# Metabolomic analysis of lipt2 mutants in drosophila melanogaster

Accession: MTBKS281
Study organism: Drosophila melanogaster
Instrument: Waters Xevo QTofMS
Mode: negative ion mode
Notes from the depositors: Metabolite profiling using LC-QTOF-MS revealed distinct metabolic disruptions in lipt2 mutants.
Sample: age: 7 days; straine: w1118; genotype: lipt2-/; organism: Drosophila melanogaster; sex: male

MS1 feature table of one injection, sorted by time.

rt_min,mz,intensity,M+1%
7.74,246.061,7.1e1,-
7.74,214.033,6.7e1,-
7.80,217.003,5.6e1,-
7.84,282.026,1.7e2,-
7.84,338.989,4.5e1,-
7.85,124.006,1.2e2,-
7.85,319.986,5.6e1,-
7.85,158.992,3.8e1,-
7.87,96.960,2.9e2,-
7.87,131.035,1.4e2,5
7.87,194.933,3.3e1,-
7.88,87.045,1.1e2,5
7.88,72.945,3.9e1,-
7.91,194.044,9.2e1,-
7.91,119.036,3.1e1,-
7.92,688.055,1.8e2,21
7.92,726.005,5.1e1,-
7.96,280.132,3.2e1,-
8.01,145.050,5.0e1,-
8.03,96.965,3.2e1,-
8.06,132.946,3.3e1,-
8.07,217.004,5.7e1,-
8.12,128.959,3.1e1,-
8.13,313.100,4.4e1,-
8.14,158.987,4.5e1,-
8.17,218.067,5.3e1,-
8.26,169.050,6.9e1,-
8.27,565.045,2.6e2,18
8.27,217.002,4.8e1,-
8.29,129.018,8.7e1,-
8.34,87.009,7.1e1,-
8.35,175.024,1.1e2,-
8.37,644.030,6.1e1,-
8.38,606.073,2.4e2,23
8.38,644.021,6.9e1,-
8.50,132.948,3.4e1,-
8.51,158.989,4.4e1,-
8.66,169.050,1.1e2,-
8.68,113.024,3.6e1,-
8.69,742.067,4.9e1,-
